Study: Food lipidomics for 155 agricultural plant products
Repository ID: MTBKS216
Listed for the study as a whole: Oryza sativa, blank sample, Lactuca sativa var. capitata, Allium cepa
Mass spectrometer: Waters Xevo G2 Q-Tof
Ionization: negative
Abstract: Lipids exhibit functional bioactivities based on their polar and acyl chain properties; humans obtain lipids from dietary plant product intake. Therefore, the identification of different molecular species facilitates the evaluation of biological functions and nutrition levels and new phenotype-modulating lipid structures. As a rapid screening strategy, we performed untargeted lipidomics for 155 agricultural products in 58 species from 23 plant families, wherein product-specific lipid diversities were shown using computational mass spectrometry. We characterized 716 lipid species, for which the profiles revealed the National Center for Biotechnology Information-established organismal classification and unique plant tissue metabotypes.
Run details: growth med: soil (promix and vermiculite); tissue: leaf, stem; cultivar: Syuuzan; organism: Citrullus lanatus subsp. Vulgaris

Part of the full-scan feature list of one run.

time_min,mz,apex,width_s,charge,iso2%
5.02,843.5828,7.2e2,2,-,-
5.02,775.6165,3.0e2,1,-,-
5.02,1037.5201,2.4e2,2,-,-
5.03,843.5973,5.2e2,5,-,-
5.03,439.4171,3.6e2,1,-,-
5.03,822.5890,3.1e2,2,-,-
5.03,826.5629,2.8e2,2,-,-
5.03,946.6041,3.5e2,3,-,-
5.03,998.7095,2.6e2,1,-,-
5.04,868.6301,3.2e2,5,-,-
5.04,1014.5078,3.2e2,2,-,-
5.04,322.7121,3.1e2,2,-,-
5.04,984.5174,2.6e2,2,-,-
5.04,1016.5073,2.4e2,3,-,-
5.04,834.6017,6.4e2,2,-,-
5.04,982.5356,5.6e2,1,-,-
5.04,804.5760,4.4e2,3,-,-
5.04,986.5177,4.2e2,1,-,-
5.04,199.8059,3.9e2,5,-,-
5.04,159.9761,2.7e2,2,-,-
5.04,1083.4993,2.5e2,1,-,-
5.04,947.5945,2.0e2,3,-,-
5.04,868.5388,3.9e2,1,-,-
5.04,996.5268,2.2e2,6,-,-
5.05,1101.7114,3.3e2,2,-,-
5.05,849.6046,3.3e2,1,-,-
5.05,956.5263,3.1e2,3,1,-
5.05,942.6383,2.6e2,3,-,-
5.05,148.0526,2.1e2,5,-,-
5.05,101.9305,1.9e2,3,-,-
5.05,1000.5325,4.3e2,5,-,-
5.05,933.6120,3.3e2,1,-,-
5.05,137.0107,3.0e2,4,-,-
5.05,134.0345,2.2e2,4,-,-
5.05,123.0562,2.2e2,2,-,-
5.06,1060.6656,3.8e2,2,-,-
5.06,774.6024,3.5e2,3,-,-
5.06,926.6205,6.2e2,3,-,-
5.06,856.5903,5.9e2,3,-,-
5.06,842.5771,5.3e2,2,-,-
5.06,1033.6705,3.4e2,3,-,-
5.06,773.5747,2.2e2,3,-,-
5.06,197.8094,6.1e2,5,-,-
5.06,1100.7190,4.2e2,1,-,-
5.06,992.5264,2.6e2,3,-,-
5.06,543.4543,2.3e2,3,-,-
5.06,829.5755,2.3e2,2,-,-
5.07,776.6234,4.3e2,1,-,-
5.07,760.6209,4.1e2,1,-,-
5.07,1010.5314,3.3e2,2,-,-
5.07,142.8843,4.1e2,2,-,-
5.07,694.4579,3.9e2,2,-,-
5.07,697.4749,2.0e2,1,-,-
5.08,761.6341,2.9e2,3,-,-
5.08,1033.6609,6.6e2,2,-,-
5.08,841.5828,6.3e2,5,-,-
5.08,299.2042,5.2e2,4,-,-
5.08,1600.2581,2.5e2,2,-,-
5.09,136.0469,6.2e2,2,-,-
5.09,1067.5158,4.8e2,2,-,-
5.09,943.5192,4.7e2,4,-,-
5.09,987.5093,4.4e2,3,-,-
5.09,986.6506,4.0e2,2,-,-
5.09,144.8848,3.3e2,2,-,-
5.09,671.4680,6.2e2,5,1,-
5.09,1012.5472,4.6e2,4,-,-
5.09,926.6327,4.7e2,2,-,-
5.09,956.5408,4.2e2,4,-,-
5.09,199.8032,4.1e2,2,-,-
5.09,504.4215,4.0e2,3,-,-
5.09,101.9348,2.8e2,2,-,-
5.10,951.5219,6.0e2,5,-,-
5.10,824.5835,2.9e2,2,-,-
5.10,997.7113,2.6e2,2,-,-
5.10,984.5290,7.0e2,1,-,-
5.10,831.5873,2.8e2,2,-,-
5.10,1015.5313,2.4e2,3,-,-
5.10,1061.6769,2.2e2,2,-,-
5.11,800.5399,4.2e2,3,-,-
5.11,1068.5203,3.8e2,5,-,-
5.11,926.6000,2.0e2,2,-,-
5.12,669.4447,6.5e2,2,-,-
5.12,691.4319,4.0e2,6,-,-
5.12,961.5111,4.0e2,6,-,-
5.12,849.5960,4.0e2,2,-,-
5.12,804.5871,3.3e2,2,-,-
5.12,760.6151,3.1e2,1,-,-
5.12,1067.5203,2.9e2,2,-,-
5.12,1065.5024,2.7e2,3,-,-
5.12,693.4506,7.3e2,6,-,-
5.12,692.4375,3.5e2,1,-,-
5.12,989.4914,2.2e2,2,-,-
5.12,1045.6877,2.1e2,2,-,-
5.13,984.5510,5.5e2,1,-,-
5.13,1014.5065,3.9e2,4,-,-
5.13,854.5979,3.5e2,7,-,-
5.13,1021.4967,3.3e2,3,-,-
5.13,952.5117,5.9e2,2,-,-
5.13,1000.5265,4.8e2,3,1,-
5.13,854.5840,4.5e2,3,-,-
5.13,820.5719,3.7e2,2,-,-
5.13,1005.4924,3.1e2,1,-,-
5.13,943.4867,3.0e2,4,-,-
5.13,1111.4911,2.3e2,2,-,-
5.13,811.6278,2.2e2,3,-,-
5.14,790.6342,7.1e2,6,1,-
5.14,962.4873,3.2e2,3,-,-
5.14,1113.4823,2.1e2,1,-,-
5.14,1083.5031,7.1e2,3,1,-
5.14,533.4563,5.6e2,2,-,-
5.14,695.4599,5.4e2,4,-,-
5.14,996.5407,2.8e2,4,-,-
5.14,876.6326,2.1e2,1,-,-
5.14,831.5990,4.0e2,5,-,-
5.14,988.5239,3.6e2,3,-,-
5.14,847.5926,2.3e2,4,-,-
5.15,822.5607,3.3e2,5,-,-
5.15,1037.5290,2.6e2,5,-,-
5.15,169.8743,2.2e2,3,-,-
5.15,960.5101,5.5e2,3,-,-
5.15,299.2002,3.5e2,7,-,-
5.16,626.5516,6.3e2,3,1,-
5.16,805.6315,6.0e2,2,-,-
5.16,841.5722,4.3e2,3,-,-
5.16,724.5341,2.3e2,2,-,-
5.16,1022.5126,2.3e2,3,-,-
5.17,900.5948,7.2e2,4,-,-
5.17,800.5497,2.9e2,5,-,-
5.18,1084.5188,4.2e2,4,-,-
5.18,878.6224,3.9e2,8,-,-
5.18,670.4571,3.6e2,5,-,-
5.19,883.5415,7.7e2,4,1,-
5.19,856.6232,4.4e2,3,-,-
5.19,691.5620,4.0e2,4,-,-
5.22,1075.7204,6.9e2,6,-,-
5.22,991.5484,5.0e2,4,-,-
5.22,320.7162,4.5e2,4,-,-
5.22,1028.5636,3.2e2,5,-,-
5.24,1031.5449,5.3e2,10,-,-
5.24,134.8956,4.7e2,6,-,-
5.24,1029.4367,4.1e2,5,-,-
5.24,1010.4761,4.0e2,8,-,-
5.24,1056.5710,3.8e2,6,-,-
5.24,1096.4608,2.7e2,10,-,-
5.26,255.8241,3.4e2,10,-,-
5.26,1033.5695,2.7e2,12,-,-
5.26,1069.3867,2.6e2,10,-,-
5.26,1098.4811,2.2e2,7,-,-
5.28,967.5453,4.7e2,7,-,-
5.28,1007.5450,4.5e2,12,-,-
5.28,992.5259,3.4e2,11,-,-
5.28,1017.5554,3.0e2,12,-,-
5.28,1027.5553,2.9e2,8,-,-
5.28,994.5381,2.4e2,10,-,-
5.30,1022.5343,7.6e2,8,-,-
5.30,979.5434,6.7e2,11,-,-
5.30,990.5730,5.1e2,6,-,-
5.30,257.8228,3.7e2,7,-,-
5.30,1026.5748,3.4e2,13,-,-
5.30,144.8819,2.8e2,19,-,-
5.32,1024.5700,3.9e2,10,-,-
5.32,134.8928,3.8e2,5,-,-
5.32,961.5507,3.7e2,8,-,-
5.35,962.5450,6.6e2,5,-,-
5.35,1046.7031,6.1e2,6,-,-
5.35,1096.4913,3.8e2,7,-,-
5.35,1057.5650,3.4e2,7,-,-
5.35,1050.5370,3.4e2,12,-,-
5.35,996.5433,3.1e2,7,-,-
5.35,1019.5747,3.1e2,4,-,-
5.35,1036.5804,2.0e2,10,-,-
5.36,1008.5610,4.2e2,4,-,-
5.36,769.5727,3.3e2,8,-,-
5.38,1062.6980,2.2e2,4,-,-
5.39,717.6113,6.0e2,5,-,-
5.39,144.8776,5.7e2,3,-,-
5.39,1014.5615,3.8e2,10,-,-
5.39,990.4866,3.6e2,6,-,-
5.39,324.7150,1.9e2,7,-,-
5.40,199.8054,6.8e2,4,-,-
5.40,690.5830,3.9e2,5,-,-
5.40,814.5867,3.8e2,3,-,-
5.40,101.9321,2.0e2,2,-,-
5.41,499.4125,4.0e2,5,-,-
5.41,322.7144,2.8e2,5,-,-
5.41,982.5806,2.8e2,5,-,-
5.42,873.6800,4.3e2,2,-,-
5.42,802.5665,2.9e2,5,-,-
5.42,858.6326,2.6e2,3,-,-
5.42,832.6049,2.5e2,3,-,-
5.43,672.4708,2.1e2,6,-,-
5.43,909.6753,2.0e2,2,-,-
5.43,669.4543,6.5e2,11,1,-
5.43,674.5642,2.7e2,2,-,-
5.43,939.6636,2.0e2,5,-,-
5.44,797.5814,6.8e2,6,1,-
5.44,885.6595,3.1e2,2,-,-
5.44,968.5495,2.8e2,1,-,-
5.44,144.9251,2.2e2,1,-,-
5.44,842.5860,6.3e2,5,-,-
